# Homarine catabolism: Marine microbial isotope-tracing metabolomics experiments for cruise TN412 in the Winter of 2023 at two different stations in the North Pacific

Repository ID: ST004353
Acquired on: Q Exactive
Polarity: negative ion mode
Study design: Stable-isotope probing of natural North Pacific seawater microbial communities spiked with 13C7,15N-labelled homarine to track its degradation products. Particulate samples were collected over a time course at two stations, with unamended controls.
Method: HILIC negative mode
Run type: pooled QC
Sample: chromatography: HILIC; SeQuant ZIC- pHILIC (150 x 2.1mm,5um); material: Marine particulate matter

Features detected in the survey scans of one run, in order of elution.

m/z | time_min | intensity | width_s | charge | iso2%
122.035 | 14.53 | 1.1e5 | 9 | - | -
171.067 | 14.53 | 1.0e5 | 12 | - | -
95.024 | 14.53 | 8.0e4 | 22 | - | -
175.062 | 14.53 | 8.0e4 | 10 | - | -
159.067 | 14.53 | 7.9e4 | 6 | - | -
61.027 | 14.53 | 7.3e4 | 24 | - | -
97.040 | 14.53 | 5.4e4 | 11 | - | -
177.077 | 14.53 | 5.4e4 | 10 | - | -
61.004 | 14.53 | 5.0e4 | 11 | - | -
161.046 | 14.53 | 4.4e4 | 5 | - | -
94.029 | 14.53 | 3.6e4 | 9 | - | -
116.025 | 14.53 | 2.7e4 | 10 | - | -
162.067 | 14.55 | 4.3e4 | 9 | - | -
112.985 | 14.55 | 2.8e4 | 10 | - | -
111.055 | 14.56 | 5.1e4 | 11 | - | -
212.877 | 14.56 | 4.9e4 | 33 | - | -
125.035 | 14.56 | 3.6e4 | 16 | - | -
178.902 | 14.56 | 3.6e4 | 15 | - | -
222.915 | 14.58 | 2.1e5 | 125 | - | -
78.918 | 14.58 | 4.5e4 | 8 | - | -
151.039 | 14.59 | 4.3e4 | 34 | - | -
211.278 | 14.59 | 3.8e4 | 22 | - | -
246.930 | 14.61 | 4.9e4 | 33 | - | -
111.019 | 14.61 | 4.0e4 | 27 | - | -
168.049 | 14.61 | 2.6e4 | 6 | - | -
93.017 | 14.61 | 2.6e4 | 11 | - | -
235.121 | 14.62 | 5.2e4 | 59 | - | -
250.948 | 14.64 | 4.3e4 | 16 | - | -
157.011 | 14.64 | 3.7e4 | 27 | - | -
135.970 | 14.64 | 3.3e4 | 11 | - | -
350.870 | 14.66 | 3.7e4 | 8 | - | -
224.930 | 14.67 | 3.3e4 | 18 | - | -
184.967 | 14.67 | 2.3e4 | 7 | - | -
112.985 | 14.70 | 3.9e4 | 18 | - | -
256.891 | 14.70 | 3.4e4 | 11 | - | -
78.958 | 14.70 | 2.6e4 | 11 | - | -
238.889 | 14.72 | 3.4e4 | 16 | - | -
117.928 | 14.73 | 7.5e4 | 46 | - | -
61.005 | 14.73 | 6.3e4 | 8 | - | -
149.008 | 14.78 | 1.3e5 | 12 | - | -
135.970 | 14.78 | 2.4e4 | 4 | - | -
145.051 | 14.80 | 1.8e5 | 7 | - | -
105.045 | 14.80 | 1.3e5 | 12 | - | -
131.035 | 14.80 | 1.2e5 | 11 | - | -
121.051 | 14.80 | 1.1e5 | 9 | - | -
134.035 | 14.80 | 1.1e5 | 11 | - | -
186.078 | 14.80 | 6.3e4 | 11 | - | -
162.067 | 14.80 | 5.8e4 | 17 | - | -
114.935 | 14.80 | 3.9e4 | 11 | - | -
135.055 | 14.80 | 3.8e4 | 8 | - | -
152.046 | 14.80 | 2.6e4 | 8 | - | -
95.024 | 14.81 | 8.0e4 | 12 | - | -
172.062 | 14.81 | 3.9e4 | 9 | - | -
167.057 | 14.81 | 3.2e4 | 24 | - | -
138.940 | 14.83 | 3.0e4 | 15 | - | -
175.062 | 14.84 | 6.1e4 | 16 | - | -
97.040 | 14.84 | 5.5e4 | 10 | - | -
189.078 | 14.84 | 4.9e4 | 12 | - | -
149.046 | 14.84 | 4.5e4 | 11 | - | -
206.046 | 14.84 | 4.2e4 | 8 | - | -
160.051 | 14.84 | 4.1e4 | 9 | - | -
116.024 | 14.84 | 3.6e4 | 7 | - | -
114.019 | 14.84 | 3.1e4 | 13 | - | -
198.078 | 14.84 | 3.0e4 | 9 | - | -
173.046 | 14.84 | 2.5e4 | 8 | - | -
137.940 | 14.86 | 1.0e5 | 123 | - | -
223.046 | 14.86 | 9.0e4 | 8 | - | -
99.925 | 14.86 | 3.2e4 | 17 | - | -
96.987 | 14.86 | 2.9e4 | 13 | - | -
115.920 | 14.86 | 2.8e4 | 6 | - | -
94.992 | 14.88 | 1.7e5 | 80 | - | -
146.072 | 14.88 | 4.9e4 | 10 | - | -
91.029 | 14.89 | 2.9e5 | 12 | - | -
156.942 | 14.89 | 2.8e5 | 126 | - | -
136.051 | 14.89 | 1.6e5 | 9 | - | -
92.024 | 14.89 | 1.5e5 | 10 | - | -
120.056 | 14.89 | 1.5e5 | 4 | - | -
68.013 | 14.89 | 1.5e5 | 4 | - | -
82.029 | 14.89 | 1.4e5 | 6 | - | -
163.062 | 14.89 | 1.3e5 | 11 | - | -
81.045 | 14.89 | 1.2e5 | 6 | - | -
110.035 | 14.89 | 1.0e5 | 11 | - | -
157.051 | 14.89 | 1.0e5 | 13 | - | -
159.067 | 14.89 | 8.3e4 | 14 | - | -
171.067 | 14.89 | 8.2e4 | 15 | - | -
107.024 | 14.89 | 7.5e4 | 11 | - | -
90.009 | 14.89 | 7.2e4 | 16 | - | -
65.997 | 14.89 | 7.0e4 | 8 | - | -
111.055 | 14.89 | 6.8e4 | 8 | - | -
108.019 | 14.89 | 5.9e4 | 8 | - | -
147.067 | 14.89 | 5.9e4 | 15 | - | -
121.040 | 14.89 | 5.0e4 | 8 | - | -
177.078 | 14.89 | 4.9e4 | 15 | - | -
137.035 | 14.89 | 4.3e4 | 5 | - | -
171.138 | 14.89 | 3.6e4 | 11 | - | -
113.035 | 14.89 | 3.5e4 | 8 | - | -
99.019 | 14.89 | 3.2e4 | 7 | - | -
109.941 | 14.89 | 2.9e4 | 6 | - | -
143.070 | 14.89 | 2.6e4 | 10 | - | -
146.097 | 14.89 | 2.0e4 | 7 | - | -
224.906 | 14.95 | 1.2e5 | 3 | - | -
152.917 | 14.97 | 1.6e5 | 3 | - | -
168.981 | 14.97 | 1.2e5 | 3 | - | -
87.044 | 14.98 | 2.4e5 | 111 | - | -
226.054 | 14.98 | 1.5e5 | 217 | - | -
61.036 | 14.98 | 7.5e4 | 6 | - | -
124.074 | 15.26 | 2.4e5 | 9 | - | -
95.951 | 15.32 | 2.2e5 | 5 | - | -
226.928 | 15.32 | 1.7e5 | 6 | - | -
157.123 | 15.38 | 2.3e5 | 9 | - | -
101.060 | 15.38 | 2.1e5 | 15 | - | -
236.884 | 15.41 | 1.7e5 | 7 | - | -
330.842 | 15.41 | 1.7e5 | 20 | - | -
97.009 | 15.41 | 1.2e5 | 8 | - | -
61.004 | 15.43 | 1.3e5 | 7 | - | -
61.017 | 15.45 | 2.2e5 | 6 | - | -
184.007 | 15.45 | 1.1e5 | 7 | - | -
157.012 | 15.46 | 6.5e4 | 6 | - | -
259.840 | 15.48 | 1.5e5 | 25 | - | -
101.023 | 15.48 | 8.9e4 | 11 | - | -
103.998 | 15.50 | 2.2e5 | 40 | - | -
249.970 | 15.50 | 1.0e5 | 9 | - | -
96.977 | 15.51 | 1.4e5 | 7 | - | -
81.045 | 15.53 | 1.2e5 | 10 | - | -
138.066 | 15.53 | 6.8e4 | 9 | - | -
98.966 | 15.53 | 6.5e4 | 8 | - | -
145.051 | 15.54 | 1.6e5 | 3 | - | -
121.051 | 15.54 | 1.1e5 | 8 | - | -
412.845 | 15.54 | 1.0e5 | 10 | - | -
98.024 | 15.54 | 9.4e4 | 17 | - | -
492.880 | 15.56 | 9.8e4 | 23 | - | -
212.017 | 15.56 | 5.7e4 | 87 | - | -
314.877 | 15.57 | 2.8e5 | 19 | - | -
434.827 | 15.57 | 1.1e5 | 17 | - | -
92.024 | 15.61 | 2.1e5 | 4 | - | -
136.051 | 15.61 | 1.3e5 | 12 | - | -
82.040 | 15.61 | 1.3e5 | 11 | - | -
95.024 | 15.61 | 1.1e5 | 9 | - | -
130.040 | 15.61 | 9.0e4 | 9 | - | -
186.078 | 15.61 | 8.0e4 | 7 | - | -
118.040 | 15.61 | 7.9e4 | 9 | - | -
528.951 | 15.61 | 6.1e4 | 24 | - | -
154.965 | 15.64 | 9.4e4 | 9 | - | -
314.866 | 15.64 | 4.6e4 | 7 | - | -
284.268 | 15.64 | 3.8e4 | 9 | - | -
220.939 | 15.67 | 1.3e5 | 9 | - | -
61.004 | 15.69 | 7.7e4 | 17 | - | -
338.855 | 15.69 | 4.7e4 | 22 | - | -
409.002 | 15.69 | 4.6e4 | 6 | - | -
148.954 | 15.69 | 3.2e4 | 7 | - | -
450.792 | 15.70 | 6.1e4 | 23 | - | -
61.115 | 15.72 | 1.9e5 | 35 | - | -
456.809 | 15.72 | 1.7e5 | 27 | - | -
78.918 | 15.72 | 1.3e5 | 7 | - | -
80.916 | 15.72 | 1.3e5 | 5 | - | -
95.951 | 15.72 | 5.9e4 | 15 | - | -
211.278 | 15.72 | 3.8e4 | 9 | - | -
171.910 | 15.72 | 3.7e4 | 11 | - | -
102.055 | 15.72 | 3.6e4 | 19 | - | -
61.017 | 15.75 | 1.8e5 | 12 | - | -
215.010 | 15.75 | 4.5e4 | 9 | - | -
61.027 | 15.76 | 9.2e4 | 6 | - | -
157.011 | 15.76 | 5.0e4 | 11 | - | -
179.882 | 15.76 | 3.7e4 | 9 | - | -
61.004 | 15.78 | 9.6e4 | 32 | - | -
352.824 | 15.78 | 6.2e4 | 29 | - | -
283.629 | 15.78 | 4.3e4 | 56 | - | -
283.638 | 15.80 | 5.3e4 | 506 | - | -
173.009 | 15.80 | 3.5e4 | 11 | - | -
184.976 | 15.80 | 2.9e4 | 9 | - | -
61.017 | 15.81 | 7.8e4 | 7 | - | -
105.045 | 15.81 | 4.5e4 | 8 | - | -
101.060 | 15.83 | 1.5e5 | 19 | - | -
61.036 | 15.83 | 8.3e4 | 24 | - | -
74.024 | 15.83 | 5.6e4 | 22 | - | -
146.024 | 15.84 | 6.1e4 | 18 | - | -
374.806 | 15.84 | 2.8e4 | 6 | - | -
86.024 | 15.86 | 6.9e4 | 27 | - | -
96.969 | 15.87 | 2.2e5 | 17 | - | -
134.894 | 15.87 | 1.9e5 | 5 | - | -
100.985 | 15.87 | 1.5e5 | 34 | - | -
98.966 | 15.87 | 9.7e4 | 32 | - | -
199.170 | 15.87 | 4.2e4 | 10 | - | -
256.236 | 15.89 | 4.2e4 | 7 | - | -
123.901 | 15.89 | 3.4e4 | 13 | - | -
143.071 | 15.89 | 3.4e4 | 8 | - | -
214.081 | 15.91 | 1.5e5 | 47 | - | -
61.027 | 15.91 | 6.5e4 | 8 | - | -
82.029 | 15.91 | 5.6e4 | 13 | - | -
152.917 | 15.92 | 1.5e5 | 89 | - | -
68.013 | 15.94 | 1.0e5 | 17 | - | -
120.056 | 15.94 | 1.0e5 | 8 | - | -
148.051 | 15.94 | 8.6e4 | 5 | - | -
92.024 | 15.94 | 8.4e4 | 12 | - | -
133.051 | 15.94 | 5.0e4 | 5 | - | -
176.932 | 15.94 | 3.9e4 | 44 | - | -
111.019 | 15.94 | 3.6e4 | 14 | - | -
124.078 | 15.94 | 2.5e4 | 14 | - | -
109.040 | 15.95 | 2.6e5 | 6 | - | -
83.024 | 15.95 | 2.5e5 | 7 | - | -
91.029 | 15.95 | 2.0e5 | 6 | - | -
132.056 | 15.95 | 1.4e5 | 10 | - | -
136.051 | 15.95 | 8.3e4 | 7 | - | -
161.009 | 15.95 | 5.0e4 | 8 | - | -
82.040 | 15.95 | 5.0e4 | 14 | - | -
117.018 | 15.98 | 1.3e5 | 20 | - | -
96.976 | 15.98 | 4.7e4 | 6 | - | -
576.758 | 15.98 | 3.7e4 | 18 | - | -
165.040 | 15.98 | 2.7e4 | 11 | - | -
209.009 | 16.02 | 2.3e5 | 12 | 1 | -
238.891 | 16.02 | 1.9e5 | 44 | - | -
232.874 | 16.02 | 7.5e4 | 21 | - | -
308.048 | 16.02 | 3.0e4 | 22 | - | -
165.019 | 16.03 | 1.3e5 | 12 | - | -
81.045 | 16.05 | 6.2e4 | 16 | - | -
147.008 | 16.05 | 3.6e4 | 12 | - | -
80.011 | 16.05 | 3.3e4 | 8 | - | -
254.857 | 16.06 | 6.7e4 | 28 | - | -
374.806 | 16.06 | 3.5e4 | 17 | - | -
191.019 | 16.08 | 1.9e5 | 22 | - | -
284.268 | 16.08 | 3.1e4 | 18 | - | -
380.823 | 16.10 | 5.3e4 | 31 | - | -
136.939 | 16.10 | 4.9e4 | 43 | - | -
133.032 | 16.10 | 3.1e4 | 16 | - | -
358.841 | 16.11 | 9.4e4 | 36 | - | -
478.790 | 16.11 | 5.4e4 | 28 | - | -
95.979 | 16.11 | 5.3e4 | 156 | - | -
156.939 | 16.13 | 4.7e4 | 143 | - | -
211.278 | 16.13 | 3.9e4 | 37 | - | -
71.013 | 16.13 | 3.6e4 | 7 | - | -
218.886 | 16.13 | 3.5e4 | 13 | - | -
93.017 | 16.15 | 3.8e4 | 19 | - | -
157.011 | 16.16 | 4.3e4 | 12 | - | -
294.849 | 16.16 | 4.0e4 | 42 | - | -
133.013 | 16.16 | 3.3e4 | 17 | - | -
169.098 | 16.16 | 3.1e4 | 17 | - | -
226.927 | 16.16 | 2.4e4 | 15 | - | -
337.906 | 16.18 | 5.0e4 | 57 | - | -
149.008 | 16.18 | 3.5e4 | 38 | - | -
238.878 | 16.18 | 3.5e4 | 11 | - | -
61.011 | 16.18 | 3.2e4 | 10 | - | -
300.866 | 16.19 | 6.1e4 | 46 | - | -
120.937 | 16.19 | 4.7e4 | 29 | - | -
339.905 | 16.19 | 2.9e4 | 7 | - | -
123.901 | 16.23 | 2.9e4 | 13 | - | -
260.874 | 16.24 | 1.2e5 | 53 | - | -
402.805 | 16.24 | 3.6e4 | 14 | - | -
174.908 | 16.24 | 3.2e4 | 25 | - | -
96.976 | 16.26 | 3.5e4 | 17 | - | -
312.856 | 16.27 | 2.8e4 | 10 | - | -
212.877 | 16.31 | 3.1e4 | 33 | - | -
143.070 | 16.31 | 2.6e4 | 11 | - | -
72.008 | 16.31 | 2.4e4 | 10 | - | -
117.091 | 16.34 | 7.9e4 | 90 | - | -
386.034 | 16.34 | 6.2e4 | 12 | - | -
237.124 | 16.34 | 6.2e4 | 38 | - | -
160.892 | 16.34 | 4.2e4 | 14 | - | -
103.998 | 16.35 | 1.0e5 | 45 | - | -
61.027 | 16.35 | 7.1e4 | 39 | - | -
242.873 | 16.35 | 5.7e4 | 15 | - | -
154.959 | 16.35 | 2.4e4 | 16 | - | -
134.894 | 16.37 | 1.7e5 | 4 | - | -
78.918 | 16.37 | 3.4e4 | 29 | - | -
164.895 | 16.37 | 2.8e4 | 11 | - | -
158.892 | 16.37 | 2.6e4 | 7 | - | -
238.870 | 16.39 | 7.6e4 | 15 | - | -
237.871 | 16.40 | 9.1e4 | 12 | - | -
234.872 | 16.40 | 8.6e4 | 13 | - | -
239.872 | 16.40 | 5.2e4 | 13 | - | -
236.870 | 16.40 | 4.8e4 | 18 | - | -
199.170 | 16.40 | 3.7e4 | 32 | - | -
162.893 | 16.42 | 5.0e4 | 17 | - | -
156.894 | 16.42 | 3.8e4 | 12 | - | -
240.871 | 16.43 | 1.2e5 | 17 | - | -
133.013 | 16.43 | 3.6e4 | 18 | - | -
94.029 | 16.45 | 3.1e4 | 12 | - | -
308.048 | 16.47 | 3.5e4 | 7 | - | -
215.009 | 16.47 | 3.2e4 | 14 | - | -
124.080 | 16.47 | 2.6e4 | 8 | - | -
83.024 | 16.48 | 2.3e5 | 9 | - | -
82.040 | 16.48 | 7.0e4 | 17 | - | -
226.928 | 16.48 | 3.2e4 | 18 | - | -
137.035 | 16.48 | 2.1e4 | 7 | - | -
115.920 | 16.50 | 3.4e4 | 15 | - | -
214.082 | 16.52 | 1.4e5 | 6 | - | -
61.037 | 16.52 | 3.8e4 | 10 | - | -
330.871 | 16.53 | 4.8e4 | 23 | - | -
136.891 | 16.53 | 2.3e4 | 5 | - | -
107.035 | 16.56 | 2.8e5 | 12 | - | -
68.013 | 16.56 | 1.9e5 | 4 | - | -
91.029 | 16.56 | 1.8e5 | 13 | - | -
132.056 | 16.56 | 1.4e5 | 19 | - | -
92.049 | 16.56 | 1.3e5 | 77 | - | -
145.051 | 16.56 | 1.2e5 | 4 | - | -
136.051 | 16.56 | 1.1e5 | 4 | - | -
92.024 | 16.56 | 1.0e5 | 19 | - | -
82.029 | 16.56 | 9.6e4 | 9 | - | -
81.045 | 16.56 | 9.1e4 | 15 | - | -
105.045 | 16.56 | 8.7e4 | 11 | - | -
163.062 | 16.56 | 8.6e4 | 12 | - | -
86.024 | 16.56 | 8.4e4 | 17 | - | -
134.035 | 16.56 | 8.1e4 | 8 | - | -
138.066 | 16.56 | 6.9e4 | 10 | - | -
121.051 | 16.56 | 6.9e4 | 5 | - | -
130.040 | 16.56 | 6.5e4 | 16 | - | -
110.035 | 16.56 | 6.5e4 | 18 | - | -
171.067 | 16.56 | 6.2e4 | 11 | - | -
123.055 | 16.56 | 6.2e4 | 5 | - | -
159.067 | 16.56 | 6.0e4 | 16 | - | -
131.035 | 16.56 | 6.0e4 | 11 | - | -
95.024 | 16.56 | 5.5e4 | 19 | - | -
150.067 | 16.56 | 5.4e4 | 15 | - | -
133.051 | 16.56 | 5.3e4 | 9 | - | -
118.040 | 16.56 | 4.8e4 | 9 | - | -
93.008 | 16.56 | 4.0e4 | 12 | - | -
140.965 | 16.60 | 2.9e4 | 13 | - | -
154.959 | 16.60 | 2.7e4 | 4 | - | -
264.899 | 16.61 | 8.5e4 | 52 | - | -
134.915 | 16.61 | 5.5e4 | 23 | - | -
211.278 | 16.61 | 3.7e4 | 47 | - | -
250.948 | 16.61 | 3.4e4 | 11 | - | -
115.003 | 16.61 | 2.7e4 | 21 | - | -
148.051 | 16.63 | 7.9e4 | 17 | - | -
144.975 | 16.63 | 3.0e4 | 14 | - | -
324.854 | 16.65 | 3.8e4 | 17 | - | -
135.970 | 16.65 | 3.3e4 | 9 | - | -
141.001 | 16.66 | 8.3e4 | 10 | - | -
256.236 | 16.66 | 4.0e4 | 13 | - | -
66.009 | 16.68 | 5.3e4 | 11 | - | -
157.011 | 16.68 | 4.4e4 | 28 | - | -
115.920 | 16.68 | 2.7e4 | 9 | - | -
184.938 | 16.70 | 4.0e4 | 59 | - | -
97.958 | 16.70 | 3.4e4 | 6 | - | -
61.010 | 16.70 | 3.2e4 | 7 | - | -
90.009 | 16.70 | 2.2e4 | 10 | - | -
174.908 | 16.71 | 3.2e4 | 16 | - | -
254.919 | 16.73 | 3.3e4 | 15 | - | -
114.935 | 16.73 | 3.0e4 | 16 | - | -
176.932 | 16.73 | 2.9e4 | 21 | - | -
192.910 | 16.74 | 1.0e5 | 83 | - | -
254.857 | 16.74 | 3.8e4 | 9 | - | -
165.019 | 16.74 | 3.2e4 | 32 | - | -
212.877 | 16.76 | 3.3e4 | 25 | - | -
172.957 | 16.76 | 2.3e4 | 10 | - | -
61.115 | 16.77 | 1.5e5 | 21 | - | -
146.024 | 16.77 | 4.2e4 | 36 | - | -
78.918 | 16.77 | 4.0e4 | 56 | - | -
136.891 | 16.77 | 2.3e4 | 13 | - | -
124.081 | 16.79 | 2.9e4 | 13 | - | -
144.975 | 16.79 | 2.4e4 | 6 | - | -
61.027 | 16.84 | 6.8e4 | 25 | - | -
283.629 | 16.84 | 3.6e4 | 43 | - | -
99.925 | 16.86 | 6.4e4 | 57 | - | -
199.170 | 16.86 | 3.4e4 | 18 | - | -
61.001 | 16.87 | 2.6e5 | 7 | - | -
110.035 | 16.87 | 2.9e4 | 6 | - | -
116.959 | 16.87 | 1.9e4 | 6 | - | -
92.024 | 16.89 | 8.1e4 | 10 | - | -
294.904 | 16.89 | 3.3e4 | 8 | - | -
168.960 | 16.89 | 2.8e4 | 7 | - | -
364.847 | 16.89 | 2.4e4 | 9 | - | -
123.055 | 16.90 | 3.3e4 | 8 | - | -
171.067 | 16.90 | 2.3e4 | 5 | - | -
124.014 | 16.90 | 2.1e4 | 11 | - | -
214.080 | 16.92 | 1.3e5 | 38 | - | -
98.966 | 16.92 | 6.0e4 | 32 | - | -
226.930 | 16.92 | 2.9e4 | 18 | - | -
110.939 | 16.92 | 2.6e4 | 17 | - | -
165.040 | 16.92 | 2.3e4 | 7 | - | -
61.017 | 16.94 | 1.4e5 | 10 | - | -
194.952 | 16.94 | 3.7e4 | 16 | - | -
107.035 | 16.97 | 1.1e5 | 8 | - | -
61.006 | 16.97 | 4.0e4 | 12 | - | -
115.003 | 16.97 | 2.3e4 | 9 | - | -
115.920 | 16.98 | 2.8e4 | 11 | - | -
93.017 | 17.00 | 2.4e4 | 5 | - | -
195.906 | 17.02 | 2.5e4 | 10 | - | -
124.083 | 17.02 | 2.3e4 | 19 | - | -
358.842 | 17.03 | 3.2e4 | 12 | - | -
158.993 | 17.03 | 2.6e4 | 7 | - | -
212.877 | 17.06 | 3.5e4 | 10 | - | -
118.926 | 17.08 | 4.5e4 | 28 | - | -
174.908 | 17.08 | 3.5e4 | 22 | - | -
93.033 | 17.09 | 2.2e5 | 165 | - | -
107.035 | 17.13 | 1.6e5 | 6 | - | -
132.056 | 17.13 | 1.2e5 | 7 | - | -
120.056 | 17.13 | 6.3e4 | 9 | - | -
163.062 | 17.13 | 5.8e4 | 8 | - | -
130.040 | 17.13 | 5.7e4 | 15 | - | -
118.040 | 17.13 | 5.2e4 | 7 | - | -
131.035 | 17.13 | 5.0e4 | 7 | - | -
134.035 | 17.13 | 4.7e4 | 12 | - | -
96.976 | 17.13 | 4.0e4 | 24 | - | -
121.051 | 17.13 | 4.0e4 | 13 | - | -
144.975 | 17.13 | 3.7e4 | 21 | - | -
133.051 | 17.13 | 3.7e4 | 10 | - | -
110.035 | 17.13 | 3.5e4 | 12 | - | -
68.013 | 17.14 | 7.6e4 | 9 | - | -
330.871 | 17.14 | 4.4e4 | 16 | - | -
122.035 | 17.14 | 4.1e4 | 4 | - | -
